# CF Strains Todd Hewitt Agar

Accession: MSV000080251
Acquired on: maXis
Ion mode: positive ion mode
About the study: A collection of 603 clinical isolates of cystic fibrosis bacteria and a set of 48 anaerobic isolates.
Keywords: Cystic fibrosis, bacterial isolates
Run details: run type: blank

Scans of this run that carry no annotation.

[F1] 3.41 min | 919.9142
135.0042  72.4
175.0350  85.5
201.0483  77.6
255.1037  76.3
299.1353  59.2
332.9694  42.1
474.0090  67.1
545.0397  56.6
549.9470  35.5
557.0512  69.7
571.9001  38.2
574.4702  81.6
600.7946  72.4
604.8994  50.0
644.0199  44.7
644.8173  54.0
648.9227  44.7
665.9673  61.9
681.0782  48.7
684.0021  69.7
685.9324  48.7
714.9410  51.3
715.0261  100.0
717.8302  35.5
732.9177  68.4
735.0073  60.5
736.9110  63.1
737.2402  50.0
786.0005  46.0
787.9523  61.9
788.8510  44.7
791.8745  44.7
826.0745  56.6
830.8580  57.9
844.0606  35.5
915.6186  86.9

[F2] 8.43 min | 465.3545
120.9577  7.9
123.1120  10.8
135.0026  18.8
137.0974  12.0
140.0695  11.0
164.9292  7.2
166.0442  11.8
169.9063  8.5
176.0634  7.9
191.1887  9.5
226.9567  10.3
227.0256  7.3
258.9124  10.4
270.9288  7.7
277.0987  8.5
299.2561  13.1
300.9815  6.4
301.1057  6.8
325.2774  12.6
346.9191  14.9
353.2235  13.7
354.2405  8.3
451.2217  6.2
465.3587  100.0

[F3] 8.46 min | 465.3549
134.1643  2.8
135.0015  3.4
137.0999  4.3
147.1203  2.6
167.0192  3.4
174.9759  2.1
184.9515  2.3
223.0507  3.9
241.1367  2.6
257.2488  2.3
285.0409  2.5
290.0298  4.9
305.2527  1.9
309.2740  3.2
313.2687  2.2
318.3311  3.7
325.2742  2.5
342.1374  4.6
353.2283  8.9
353.7721  4.0
354.2278  3.2
371.1553  2.5
445.0864  2.5
450.2852  2.6
459.9758  3.7
461.7426  2.7
463.3330  2.6
463.5641  1.9
463.7867  1.6
465.3561  100.0

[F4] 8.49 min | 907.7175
87.0464  7.6
88.8857  7.0
117.0953  6.5
134.9968  4.9
203.1259  6.8
251.1005  6.4
270.1803  5.5
291.2193  6.8
301.1060  6.1
304.0695  5.7
368.3572  5.3
400.0888  7.0
407.7035  5.7
418.8247  4.9
460.1762  5.0
463.2047  5.1
465.3550  100.0
465.4922  6.4
466.3568  36.4
467.3597  9.5
475.1578  5.5
509.4601  9.5
513.2406  8.2
605.5465  6.4
607.8675  6.1
629.8736  6.8
697.5096  7.0
723.4354  5.5
735.6776  5.3
771.1923  5.1
791.0544  5.1
831.8058  5.6
833.3718  5.0
838.8844  5.3
839.3566  14.9
845.3281  6.2

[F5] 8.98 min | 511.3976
102.0629  15.1
131.0305  9.0
203.0154  15.8
228.2369  12.9
242.8436  8.8
249.1322  17.5
250.1184  9.5
256.2390  9.5
256.2642  21.7
257.2646  16.8
261.2529  11.4
274.2750  10.7
283.2635  29.0
284.2598  8.8
300.0133  8.0
301.1438  13.9
341.2296  14.6
342.7773  10.2
343.1492  11.2
355.8626  11.2
365.2654  8.5
368.3456  9.7
379.3188  12.6
381.3347  7.5
382.3175  7.5
384.3882  12.2
396.7871  8.5
399.2698  12.2
417.2597  8.0
430.3964  11.9
469.2998  15.6
469.3514  11.9
472.9890  6.1
509.3642  9.7
509.5495  9.7
511.3984  100.0

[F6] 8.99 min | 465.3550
93.0663  5.3
129.0989  6.1
140.0648  6.2
165.0289  5.2
176.0661  5.6
179.0700  3.5
184.8892  7.2
193.8615  4.4
211.0179  4.0
214.1511  7.1
246.9999  5.1
276.1598  5.8
283.2780  6.7
286.8425  6.4
325.2632  5.2
353.2278  16.5
354.2556  3.9
367.3237  5.8
376.3279  5.2
395.2165  6.6
396.0587  5.3
403.2119  3.3
447.2738  7.2
458.8804  4.3
463.2257  4.8
463.3471  11.4
465.3532  100.0

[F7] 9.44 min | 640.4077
87.0440  39.1
111.0803  17.9
145.0838  14.0
157.1218  14.0
162.0468  18.4
175.1335  14.6
200.1184  30.9
203.1298  25.3
204.1261  14.6
205.1337  12.3
229.1382  14.0
234.1769  12.6
235.1818  15.1
242.2831  14.0
258.1517  11.6
261.1662  12.6
261.7478  11.6
262.1693  12.1
279.1774  17.0
319.2093  19.5
327.3422  13.3
342.1877  12.3
362.9248  14.4
399.2338  13.7
475.2786  11.4
479.4221  12.3
516.3160  11.9
523.3822  12.1
533.3252  15.6
545.3561  12.8
546.7683  15.3
589.3510  13.3
621.3306  12.8
634.1959  11.6
638.4355  27.4
640.4097  100.0

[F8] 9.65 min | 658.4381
87.0305  12.0
87.0455  20.0
88.0478  16.6
97.1046  11.7
137.0135  11.5
139.1087  10.3
145.0847  10.1
171.1053  11.9
181.0090  9.9
203.1248  19.6
214.9749  11.0
237.2282  9.7
239.2384  10.4
252.3015  12.7
284.3392  10.8
285.2381  27.4
294.2730  11.0
295.9088  12.0
299.2563  100.0
313.2725  17.2
326.2781  10.4
342.8173  10.8
350.2435  22.1
364.2581  18.8
371.2426  9.7
378.2795  10.4
379.2794  11.5
392.3677  11.5
438.2964  12.9
485.3333  11.3
519.4888  9.7
521.4890  21.9
522.5179  11.0
563.4957  11.2
566.3895  12.4
641.4833  10.3

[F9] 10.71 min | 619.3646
148.9560  15.9
175.0362  15.9
178.0500  21.0
199.1309  19.4
210.0487  10.2
233.0649  21.7
244.9858  15.6
273.2045  13.7
288.9236  9.9
300.3129  19.8
311.2837  11.5
323.9487  12.4
346.2161  13.7
369.2273  15.9
395.4141  16.9
418.9831  14.3
434.2072  15.9
517.3331  13.1
542.1069  10.8
554.0300  17.5
558.6110  14.0
559.2737  15.9
559.5223  12.4
559.5311  9.9
561.4525  9.6
561.5090  12.1
571.9630  14.0
573.3601  19.8
613.3552  17.2
616.4250  10.8
616.5839  31.5
617.3928  24.8
617.4439  23.6
617.5049  20.4
617.5858  20.1
619.3633  100.0

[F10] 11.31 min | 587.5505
107.9767  4.5
131.0878  4.2
135.0029  6.3
146.9254  3.6
157.0831  7.0
158.9573  3.5
170.9684  4.7
176.0636  10.3
192.0314  3.6
216.9179  6.3
226.9519  5.3
232.9716  4.5
257.2432  5.0
258.7119  4.3
259.0222  4.4
259.0798  4.3
269.8185  4.0
283.0114  4.2
283.2823  5.1
308.8904  6.1
310.3105  3.9
314.0195  4.9
347.7578  3.8
376.2213  3.7
451.0081  4.2
451.2995  4.5
454.8623  3.7
487.2953  4.0
493.2684  3.7
510.8309  4.7
525.6425  3.4
552.5870  4.2
554.3783  4.0
563.3874  4.7
571.5182  6.4
587.5496  100.0

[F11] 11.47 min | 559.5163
87.0453  14.0
90.9781  12.3
96.9040  10.5
102.0929  9.3
132.9832  9.5
135.0046  12.4
150.9764  9.1
160.0386  8.6
162.0493  12.6
165.1590  12.1
173.0194  8.9
176.0659  8.1
184.8971  8.9
216.9205  11.2
226.9476  8.6
228.9736  8.6
231.0629  14.7
248.3136  10.9
257.9982  10.2
296.9083  11.7
298.0192  8.2
336.8076  11.6
341.9162  11.9
390.1855  10.3
438.7378  10.3
467.3589  8.6
497.4030  9.1
513.3522  7.9
515.3237  8.9
517.2466  10.7
536.3776  8.9
539.1066  8.9
546.1592  8.2
553.1735  11.6
557.3461  9.6
559.5150  100.0

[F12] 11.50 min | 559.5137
87.0506  6.1
132.9919  6.7
135.0035  5.0
146.9436  5.4
156.1167  8.4
162.0538  6.8
162.9966  7.3
175.0276  7.3
181.9592  6.4
191.0038  6.8
200.9492  6.1
202.9946  5.0
213.0027  5.9
219.0566  7.6
231.1015  7.4
254.2053  4.9
256.2346  5.3
260.1091  4.9
260.9466  4.9
265.0279  5.8
268.8182  6.1
320.8954  8.0
322.9677  5.2
323.9617  5.5
335.9643  5.4
354.9654  7.2
403.1544  5.4
425.0088  4.9
447.1584  6.0
468.9877  6.8
515.3199  19.1
519.3857  4.9
526.0167  6.3
537.7948  6.6
546.2550  6.3
559.5147  100.0

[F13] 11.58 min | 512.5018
90.9840  23.4
101.0554  22.5
103.9313  21.3
118.0849  25.4
126.0924  19.7
131.8443  22.9
141.0738  23.4
160.0695  24.2
174.0097  22.1
176.0667  27.1
210.0520  22.9
228.2370  22.5
243.9512  23.8
246.2418  19.7
252.8708  27.5
254.1910  24.6
256.2619  100.0
257.2604  25.8
283.2613  38.9
284.2650  22.1
287.1697  19.3
288.0665  20.9
310.2365  20.9
312.0388  19.7
316.8470  34.4
336.8049  20.5
377.0038  20.5
385.3599  21.7
414.0181  20.1
424.7942  22.9
457.2815  19.3
469.0250  23.8
469.3383  29.9
469.3711  38.5
470.3792  37.7
512.5086  51.7

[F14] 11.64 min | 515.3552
45.9093  8.5
135.0012  9.8
140.0717  13.9
153.9316  9.6
158.9691  9.1
172.9775  11.9
175.0366  7.6
176.0662  34.0
177.0141  7.6
186.8865  8.5
243.9380  9.8
252.8734  10.0
256.2593  19.1
257.2655  17.6
283.2639  15.8
284.2691  8.9
311.2903  10.0
312.2978  10.0
315.1075  12.1
325.2054  11.5
330.1534  11.7
343.2297  8.2
345.1508  9.3
371.1738  10.0
380.2248  9.1
408.7791  9.3
427.2754  7.6
457.3481  7.8
479.3651  8.7
479.4565  9.1
489.7975  8.2
512.1188  7.8
512.5057  15.8
513.4017  12.1
513.4989  24.9
515.3553  100.0

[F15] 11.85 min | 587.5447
132.9849  10.9
135.0030  12.9
162.0522  21.9
176.0637  6.6
182.8880  9.4
184.8882  7.2
188.9486  6.4
196.9729  10.5
202.8981  8.0
210.0419  6.6
226.9540  7.4
244.9627  9.0
249.9788  6.9
251.0013  7.2
259.9197  8.2
284.3047  6.8
288.0037  9.4
295.0363  9.0
296.2600  11.2
297.2223  10.2
312.0401  6.6
315.9926  7.4
316.9722  8.0
337.9418  7.2
344.8101  8.2
396.0725  8.2
416.2307  9.4
437.1842  7.1
459.3253  8.6
481.8473  7.1
533.3364  7.2
543.3313  9.1
568.8644  8.8
585.4531  8.3
585.5226  6.8
587.5463  100.0

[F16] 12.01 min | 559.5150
90.9778  12.7
132.9898  8.3
135.0032  9.1
158.9701  14.8
162.0493  10.1
162.9917  9.1
175.0384  9.6
176.0670  12.9
190.0464  10.9
216.9172  8.2
217.0754  9.1
226.9486  8.0
227.0131  7.3
227.1689  9.6
243.0288  8.3
246.0691  8.0
268.9032  7.7
270.9695  7.2
274.9315  9.1
285.8460  11.1
286.0376  10.6
288.0786  12.1
288.1461  7.3
343.2292  10.8
345.1433  8.5
380.2436  7.2
424.9193  9.3
438.0420  10.6
445.2401  9.9
457.2921  7.2
477.2819  9.0
515.3214  15.0
516.3193  8.6
524.8646  8.5
536.3444  12.6
559.5159  100.0

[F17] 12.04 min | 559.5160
90.9781  11.3
115.0732  9.1
134.9989  22.6
158.9654  11.1
162.0670  7.5
176.0661  11.7
177.0485  12.5
198.8026  7.9
212.0904  9.9
218.0404  9.5
218.9220  9.7
226.9472  11.9
226.9805  9.9
236.0208  10.1
242.2860  9.9
245.0633  15.4
255.0594  7.5
288.0859  10.7
295.1400  12.3
358.9477  12.5
363.0268  8.9
366.0176  8.9
414.3122  13.1
463.2124  8.1
473.3041  7.9
514.3662  9.1
515.3158  15.4
517.8934  7.9
520.3710  9.9
531.5497  11.7
541.3799  8.7
544.4834  10.1
553.5897  7.9
555.7621  12.7
557.4459  8.7
559.5155  100.0

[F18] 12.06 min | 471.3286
132.9901  8.9
135.0034  8.1
146.1404  13.3
157.8058  12.2
158.9642  11.4
170.0773  11.6
176.0660  13.3
189.0151  11.0
196.0181  11.2
202.2116  12.0
234.8893  10.4
234.9228  12.0
268.8256  7.1
287.1690  10.4
306.1560  11.4
329.1647  8.3
336.9866  13.1
337.0705  8.5
400.4820  5.0
405.1741  7.9
428.3448  8.7
429.3245  9.5
431.1140  11.8
451.2343  9.8
462.4771  12.7
464.9214  7.7
469.3894  27.6
471.3286  100.0

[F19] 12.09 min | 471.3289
90.9744  14.1
109.0989  12.1
134.0146  11.0
135.0063  24.4
140.9792  11.0
144.9629  12.5
162.0470  12.5
163.1090  9.2
168.0510  13.8
176.0731  10.3
184.8974  12.3
185.8907  7.7
187.8555  7.9
200.9473  8.3
202.0789  11.0
212.2616  10.3
214.8150  7.7
226.9479  9.2
244.8863  9.4
261.9281  10.3
279.1577  15.6
283.2647  9.4
288.1605  8.6
303.9272  8.1
322.3836  15.8
323.1836  8.3
341.2113  12.1
344.2254  7.7
355.2517  12.3
357.2140  17.6
425.3305  9.7
433.2262  7.9
456.4522  10.1
468.4475  9.2
469.3817  8.6
471.3279  100.0

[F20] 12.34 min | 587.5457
75.8914  6.6
132.9877  5.4
135.0018  6.0
176.0653  8.4
184.8944  6.1
185.0783  6.5
200.9470  7.1
206.0771  5.4
222.9909  5.1
257.9088  6.0
270.9712  6.9
283.2644  5.8
288.0016  5.1
291.0051  5.4
298.0192  5.6
311.3220  5.9
317.1753  7.1
317.9330  6.6
324.8937  7.3
349.8874  6.0
350.9144  6.0
359.0833  5.3
366.9005  8.6
417.0683  6.0
417.1861  5.1
436.4091  7.8
439.1668  6.4
442.8531  5.5
457.3014  5.3
458.4712  8.8
459.3203  5.1
540.7418  6.4
567.2133  5.5
585.3711  6.5
585.4701  6.9
587.5464  100.0

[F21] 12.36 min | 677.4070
103.0734  13.1
115.1115  15.0
135.0018  24.6
137.0111  15.5
161.0183  12.2
182.9289  11.7
187.9068  15.7
200.9581  11.7
210.0743  14.8
212.9016  11.5
214.9165  13.4
216.9233  14.1
243.9472  12.4
300.2606  11.9
313.2699  17.1
320.1132  11.5
325.2716  26.5
326.2797  12.6
336.0416  14.5
336.9314  13.6
337.2526  18.0
364.8962  11.5
373.0141  12.6
378.2965  13.6
403.0156  13.1
404.9215  14.1
421.2437  15.5
422.1050  11.5
445.7859  11.5
508.3600  13.4
512.0015  14.3
551.3230  11.7
631.3934  25.3
675.4456  16.6
675.5242  19.2
677.4097  100.0

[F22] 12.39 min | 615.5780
113.9118  28.1
132.0745  28.7
135.0035  59.1
158.9715  25.1
162.0492  33.9
175.0333  24.0
186.9027  47.4
202.9895  39.8
205.0567  27.5
208.8976  33.3
226.9565  35.1
236.8950  33.9
242.9516  27.5
243.9442  38.0
264.1490  25.1
270.9775  25.7
285.0000  23.4
291.9553  26.9
299.0603  26.3
312.0307  25.7
342.9866  26.3
343.0455  25.1
350.8993  30.4
356.0721  24.0
368.9213  26.9
376.9485  31.6
409.9776  28.1
430.2019  27.5
544.4367  31.6
559.5112  32.2
567.3409  25.7
573.3727  40.9
599.3241  26.3
611.8868  25.7
612.8904  32.2
615.5711  100.0

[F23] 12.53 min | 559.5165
80.9431  7.6
120.0065  8.0
132.9811  9.1
135.0023  11.0
148.1202  8.9
158.9619  15.3
162.0504  17.4
167.8115  6.2
175.0311  8.9
176.0663  9.4
177.0780  10.4
186.9059  6.8
190.0389  6.2
205.9919  7.4
213.1721  7.4
216.9222  8.0
226.9503  7.6
233.1137  9.2
252.9815  6.2
269.0738  7.6
271.1517  6.7
288.9475  6.5
297.0082  6.2
309.1342  7.0
329.1615  8.0
341.2115  7.6
357.2217  8.0
459.3196  8.3
460.5218  7.7
470.3429  7.4
483.0249  7.3
491.2119  7.6
515.3181  6.5
517.3652  9.4
557.4589  7.7
559.5172  100.0

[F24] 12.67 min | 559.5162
80.9448  7.4
135.0001  6.3
158.9611  10.9
174.0513  5.6
200.9500  6.2
206.8856  6.5
216.9288  5.4
226.9477  17.2
270.9386  6.9
270.9680  12.9
271.1251  8.5
272.9350  6.2
284.9992  5.4
288.0835  5.0
288.1636  5.5
311.0907  4.5
320.9180  5.2
341.0898  5.2
362.0202  5.0
363.0611  6.7
365.8809  5.6
366.1396  6.2
382.0840  4.9
400.2195  5.6
441.9836  6.6
442.0755  7.3
451.7074  6.1
477.0050  5.6
489.0195  5.3
489.4108  5.6
493.3018  5.5
494.9677  6.0
529.8235  7.3
554.3574  5.9
557.4602  4.6
559.5176  100.0

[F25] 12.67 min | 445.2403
132.0952  18.3
134.9990  19.9
139.0713  14.2
142.9355  17.5
158.0232  14.8
162.0519  15.3
172.0299  15.8
175.0572  17.5
176.0657  64.7
184.8837  14.8
189.0506  13.9
221.1484  12.8
226.9447  18.6
237.1400  11.5
309.1687  12.8
311.0065  11.2
341.2049  14.5
342.1995  14.5
344.1661  9.8
353.2272  10.1
357.1048  9.0
379.2488  15.8
383.1612  13.7
397.2027  16.9
399.2282  43.7
400.2376  17.2
401.9434  13.7
407.2816  12.3
443.3238  18.3
443.3931  12.8
445.2412  100.0

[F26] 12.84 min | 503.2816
134.9989  11.1
162.0499  32.0
162.9946  12.4
175.0282  11.3
175.0598  15.0
176.0643  23.3
177.0433  7.6
184.8841  17.5
185.0810  10.1
188.0242  14.5
190.9440  13.1
199.1336  12.7
213.1049  16.8
213.2210  9.7
226.9566  13.1
233.0890  10.1
258.1068  8.3
270.9810  8.5
285.0740  8.5
299.1459  13.8
321.8623  8.5
336.9609  7.8
357.1910  10.4
369.2309  9.0
399.2337  14.5
400.2353  9.7
432.9733  7.8
434.9694  9.7
457.2810  20.5
458.2724  9.0
459.2889  7.8
495.2507  8.1
501.3284  11.3
501.3708  17.5
501.4636  7.4
503.2812  100.0

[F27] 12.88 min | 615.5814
87.0456  9.6
134.0240  8.5
149.0145  6.6
156.8586  7.6
162.9950  8.3
176.0627  13.5
184.8895  6.3
190.9225  6.8
190.9912  8.3
196.8627  7.5
200.9588  8.0
206.9490  6.8
221.1371  6.8
229.0043  8.2
233.1685  7.8
254.1466  8.1
268.9468  6.7
270.9770  7.5
305.9306  7.1
326.7785  6.7
332.9016  8.0
354.8578  7.5
390.7011  9.2
408.8687  6.3
426.2130  6.4
431.0984  6.8
475.3966  7.7
500.0147  6.6
545.2923  6.8
571.3793  7.2
573.3454  8.1
573.3804  6.7
584.3823  6.3
612.3984  6.4
612.9366  6.4
615.5787  100.0

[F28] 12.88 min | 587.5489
90.9773  15.6
106.9708  10.9
119.9609  11.3
134.9989  13.1
176.0622  16.7
179.0251  10.9
186.8952  14.2
190.9500  13.5
197.0105  11.3
198.1366  10.7
216.9167  10.7
216.9387  10.0
217.9178  12.9
219.0608  12.7
224.9968  12.2
226.9482  10.4
248.8785  12.0
256.9622  10.7
258.0372  12.7
275.0448  10.2
296.1491  10.9
314.0119  10.7
315.0060  9.6
354.0168  9.6
355.0349  15.6
387.1414  9.8
437.0002  10.0
459.3156  17.1
459.3497  9.6
482.9903  10.0
498.0740  9.8
517.3340  10.0
535.2148  9.8
565.5684  12.2
567.3237  11.1
587.5476  100.0

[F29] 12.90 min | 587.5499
135.0045  26.4
148.0387  10.1
162.0478  23.3
172.2031  9.2
176.0623  11.2
181.9476  14.1
210.7709  16.7
216.9210  26.4
226.9553  9.9
247.0201  11.4
256.9155  9.0
257.0525  12.1
259.9450  11.9
268.9577  12.5
270.9795  11.6
273.1206  10.1
284.8980  13.2
312.0260  8.8
312.9537  8.6
314.8863  10.8
315.1026  11.9
323.1818  9.9
326.7726  12.3
341.0590  11.4
370.0397  10.5
384.0747  9.0
408.9146  9.2
413.2677  11.4
416.3005  11.4
429.1872  9.0
459.3218  11.0
472.0108  13.4
480.0521  12.5
546.5486  9.2
565.8923  12.1
587.5485  100.0

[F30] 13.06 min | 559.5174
90.9763  10.4
135.0017  13.4
158.0209  9.1
158.9619  11.1
162.0465  11.5
162.9999  11.9
175.0969  11.1
176.0649  11.9
184.8892  10.0
204.0563  14.3
213.1256  9.1
216.9180  20.0
217.0879  10.2
222.9765  11.5
226.9490  28.7
228.9617  14.9
239.8943  10.4
252.9712  20.4
265.9945  10.0
268.8188  11.3
273.0700  13.0
274.9226  10.9
284.8094  10.4
285.8067  12.1
311.9577  9.4
367.2516  9.8
423.8765  10.4
469.3216  9.1
472.3324  11.1
472.9418  10.4
499.0279  9.8
512.8939  11.7
515.3318  16.4
544.3499  9.6
557.4363  12.8
559.5143  100.0

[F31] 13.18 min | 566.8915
90.9758  15.1
148.9467  12.1
158.9626  76.1
160.9484  5.8
169.0269  5.0
183.1422  10.1
226.9525  100.0
230.9218  6.9
252.9693  15.1
270.8674  15.1
291.9090  10.3
294.9396  10.1
295.8587  9.7
295.9442  8.8
298.0271  12.9
299.3086  11.0
310.3156  7.1
311.2878  8.2
325.2856  9.1
327.3396  6.9
332.0175  8.0
362.9221  10.3
364.8903  10.1
371.1484  12.9
421.2660  14.0
465.2744  10.6
480.1595  8.6
491.2083  9.3
496.2793  11.4
498.2564  9.1
508.2816  9.9
508.9855  10.3
563.3256  7.8
564.3971  9.1
564.6285  10.3

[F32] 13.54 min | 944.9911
115.0329  50.5
195.0204  35.2
257.0480  55.2
368.9680  43.8
378.9552  53.3
408.9448  53.3
418.8655  40.0
421.9592  54.3
460.3767  80.0
501.5223  58.1
665.9999  39.0
686.3560  35.2
686.7779  33.3
714.8951  46.7
744.3572  68.6
746.1535  37.2
749.2138  97.2
757.7810  56.2
762.7800  28.6
771.6948  43.8
784.2591  39.0
790.1317  53.3
790.8477  61.0
796.9025  61.9
797.2729  53.3
799.6996  34.3
802.9522  36.2
808.8385  40.0
809.7430  36.2
822.7319  40.0
838.6081  55.2
850.4800  43.8
855.0021  46.7
870.3874  65.7
876.4092  55.2
944.9944  100.0

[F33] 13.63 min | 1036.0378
115.0346  47.5
115.0497  10.1
167.0780  12.7
461.2847  9.3
504.8300  13.1
511.8623  9.3
617.9898  8.1
638.5531  18.6
748.5920  15.8
749.9305  9.3
750.6548  9.7
768.1848  18.4
772.7592  11.1
773.7930  8.7
786.0900  9.9
786.8872  10.5
788.4159  10.7
791.2093  9.3
804.9965  8.3
810.5051  9.7
836.9031  9.5
877.7319  11.9
885.8546  10.1
892.2384  8.9
894.1455  9.9
911.2151  8.9
916.7803  8.7
927.6196  9.9
943.1504  8.9
943.7854  9.7
943.9897  100.0
944.3718  8.7
944.6589  11.3
944.9814  17.2
945.9948  16.8
987.1317  12.9
